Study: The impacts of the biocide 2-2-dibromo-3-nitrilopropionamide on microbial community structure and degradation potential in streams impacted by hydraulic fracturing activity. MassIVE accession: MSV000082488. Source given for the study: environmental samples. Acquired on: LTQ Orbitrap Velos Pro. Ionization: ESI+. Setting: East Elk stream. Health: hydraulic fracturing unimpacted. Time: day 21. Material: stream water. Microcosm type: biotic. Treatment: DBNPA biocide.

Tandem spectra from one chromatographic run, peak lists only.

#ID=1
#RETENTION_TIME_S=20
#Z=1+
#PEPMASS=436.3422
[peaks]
209.1646=0.209
210.1491=0.216
226.1915=0.381
227.1950=0.215
336.2280=0.951
337.2318=0.913
337.9724=0.165
391.2843=1.000
417.3236=0.170
418.3258=0.405
END

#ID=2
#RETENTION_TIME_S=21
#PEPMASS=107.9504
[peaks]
53.9769=0.062
59.9542=0.052
60.9920=0.059
64.9617=0.048
81.0973=0.048
89.9398=1.000
92.8747=0.054
97.0115=0.059
97.8837=0.061
END

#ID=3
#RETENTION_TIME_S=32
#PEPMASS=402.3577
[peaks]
120.0237=0.161
166.1303=0.047
255.0715=0.046
274.9035=0.046
320.9857=0.047
331.0704=0.054
340.0466=0.049
357.0723=0.134
370.2420=0.178
384.7660=1.000
END

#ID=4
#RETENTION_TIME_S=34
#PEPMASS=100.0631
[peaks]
50.0088=0.044
53.0504=0.036
54.9826=0.042
58.9329=0.037
61.9715=0.047
69.0576=0.039
70.9525=0.044
71.0438=0.041
72.0681=1.000
93.8735=0.040
END

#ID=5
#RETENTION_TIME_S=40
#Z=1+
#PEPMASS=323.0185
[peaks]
120.0236=0.020
223.0388=0.025
236.0819=0.032
251.0339=0.246
252.0375=0.030
295.0237=0.306
296.0268=0.028
304.0241=1.000
305.0275=0.329
323.0186=0.275
END

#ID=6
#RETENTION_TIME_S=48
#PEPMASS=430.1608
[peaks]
120.0237=0.127
208.9533=0.186
318.9221=0.434
319.9250=0.101
320.9193=1.000
341.0174=0.111
342.0174=0.446
360.0287=0.117
368.0760=0.131
385.1030=0.732
END

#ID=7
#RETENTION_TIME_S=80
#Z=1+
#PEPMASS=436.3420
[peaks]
209.1641=0.135
226.1916=0.159
227.1954=0.138
336.2283=0.439
337.2315=0.557
337.9724=0.208
391.2845=1.000
392.8991=0.116
417.3212=0.107
418.3264=0.273
END

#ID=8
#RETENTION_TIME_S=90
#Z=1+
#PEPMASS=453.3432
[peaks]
209.1649=0.118
210.1488=0.024
210.1682=0.048
226.1913=0.035
227.1949=0.016
336.2279=0.064
337.2316=0.051
418.3257=0.020
435.3329=0.176
436.3365=1.000
END

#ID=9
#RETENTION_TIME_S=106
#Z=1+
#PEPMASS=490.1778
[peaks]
187.1416=0.073
291.7085=0.068
309.1018=0.070
340.1182=0.069
392.8987=0.117
402.7766=1.000
411.1692=0.068
420.7884=0.116
445.8192=0.226
446.8264=0.412
END

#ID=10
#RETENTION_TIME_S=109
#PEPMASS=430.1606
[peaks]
120.0235=0.128
208.9530=0.182
318.9221=0.548
319.9250=0.105
320.9189=1.000
342.0186=0.202
360.0269=0.092
368.0779=0.094
385.1030=0.787
413.0774=0.115
END

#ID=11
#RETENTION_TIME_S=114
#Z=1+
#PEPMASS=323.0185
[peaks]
223.0390=0.024
236.0812=0.020
251.0338=0.226
252.0376=0.028
295.0237=0.288
296.0271=0.048
304.0242=1.000
305.0276=0.492
306.0765=0.029
323.0187=0.255
END

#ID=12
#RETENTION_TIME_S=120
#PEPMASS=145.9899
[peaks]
99.9843=0.060
117.9949=1.000
118.0189=0.137
119.9200=0.045
120.0235=0.088
128.1183=0.076
129.0236=0.100
129.1022=0.482
130.9989=0.044
136.0055=0.096
END

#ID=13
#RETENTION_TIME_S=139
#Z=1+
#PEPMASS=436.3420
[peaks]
120.0236=0.118
209.1652=0.143
226.1915=0.217
227.1949=0.213
324.9131=0.106
336.2282=0.506
337.2314=0.762
337.9729=0.277
391.2843=1.000
418.3259=0.303
END

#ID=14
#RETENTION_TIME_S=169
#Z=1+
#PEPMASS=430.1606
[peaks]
208.9532=0.208
318.9222=0.452
319.9255=0.096
320.9192=0.730
341.0179=0.154
342.0177=0.459
360.0290=0.094
368.0766=0.130
385.1031=1.000
413.0770=0.103
END

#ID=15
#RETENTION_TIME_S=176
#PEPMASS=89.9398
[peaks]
68.9935=0.148
72.0444=0.078
77.9987=1.000
82.9965=0.544
87.0040=0.541
88.0687=0.074
END

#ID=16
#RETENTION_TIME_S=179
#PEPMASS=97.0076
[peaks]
60.9865=0.032
78.9970=1.000
97.0076=0.109
END

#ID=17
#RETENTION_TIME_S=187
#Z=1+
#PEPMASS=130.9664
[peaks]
86.0181=0.026
89.9398=0.033
98.0475=0.020
105.9345=0.011
112.9558=1.000
119.9508=0.013
120.0236=0.449
130.9665=0.583
END

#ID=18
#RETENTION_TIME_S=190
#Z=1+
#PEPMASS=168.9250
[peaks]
120.0236=0.809
125.9736=0.483
127.0393=0.043
129.0533=0.041
139.9525=0.038
149.9062=0.042
150.9146=0.088
151.0622=0.039
151.0754=0.061
168.9251=1.000
END

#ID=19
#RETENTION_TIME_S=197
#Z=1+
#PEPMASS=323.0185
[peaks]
223.0392=0.039
251.0341=0.274
252.0374=0.024
278.9366=0.015
295.0240=0.372
296.0272=0.030
304.0244=1.000
305.0279=0.295
306.0764=0.016
323.0189=0.305
END

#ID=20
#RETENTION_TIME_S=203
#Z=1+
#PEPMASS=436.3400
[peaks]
209.1633=0.117
226.1914=0.154
227.1944=0.097
322.9160=0.083
324.9135=0.153
336.2292=0.232
337.2323=0.532
391.2851=1.000
418.3266=0.169
422.4941=0.082
END

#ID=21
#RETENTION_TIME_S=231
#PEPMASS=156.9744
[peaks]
94.9656=0.038
112.9762=0.012
113.1072=0.014
120.0236=0.800
138.0340=0.015
138.9638=1.000
156.9743=0.854
END

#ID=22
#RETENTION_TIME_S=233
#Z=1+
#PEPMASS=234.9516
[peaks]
120.0236=1.000
138.0342=0.037
179.1067=0.268
190.9432=0.012
193.9068=0.048
211.9171=0.015
216.9411=0.618
216.9622=0.014
217.1948=0.020
234.9517=0.793
END

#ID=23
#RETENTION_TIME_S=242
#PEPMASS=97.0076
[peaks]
60.9865=0.023
78.9970=1.000
97.0076=0.124
END

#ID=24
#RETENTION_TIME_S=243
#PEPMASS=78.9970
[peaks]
51.6635=0.815
53.7831=0.909
56.9840=0.845
59.1632=0.894
65.8334=0.872
68.4031=0.800
71.0059=0.893
71.0162=0.834
76.8371=0.823
78.9967=1.000
END

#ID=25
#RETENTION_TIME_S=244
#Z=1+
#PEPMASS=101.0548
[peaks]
57.9576=0.303
63.9632=0.339
72.0681=0.584
72.0808=1.000
83.0038=0.356
83.0604=0.768
END

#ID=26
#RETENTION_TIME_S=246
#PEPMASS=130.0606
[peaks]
57.9609=0.020
78.9972=0.020
86.0181=0.136
88.9812=0.020
99.0607=0.019
103.0506=0.031
112.0507=0.058
112.9558=0.050
113.0585=0.078
120.0237=1.000
END

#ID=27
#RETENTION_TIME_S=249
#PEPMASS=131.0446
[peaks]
78.0885=0.021
97.0555=0.021
98.0476=0.047
107.9652=0.019
108.0815=0.020
112.9558=0.319
113.0345=0.032
114.0431=0.032
120.0237=1.000
126.8282=0.021
END

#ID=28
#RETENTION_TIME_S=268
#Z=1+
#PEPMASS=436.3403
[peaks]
209.1653=0.077
210.1496=0.052
226.1918=0.207
227.1949=0.151
336.2283=0.247
337.2320=0.446
389.8530=0.051
391.2848=1.000
418.3260=0.155
418.7715=0.056
END

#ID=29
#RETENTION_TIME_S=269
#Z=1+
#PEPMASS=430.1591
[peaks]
208.9527=0.035
290.0346=0.026
318.9232=0.099
320.9193=0.197
342.0182=0.075
360.0315=0.026
368.0768=0.111
384.7664=0.074
385.1033=1.000
413.0766=0.051
END

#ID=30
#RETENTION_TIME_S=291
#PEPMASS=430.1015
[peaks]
318.9216=0.090
320.9202=0.250
331.7967=0.609
342.0178=0.084
347.8504=0.312
368.0769=0.092
384.7661=0.767
385.1033=1.000
402.7762=0.274
414.7434=0.089
END
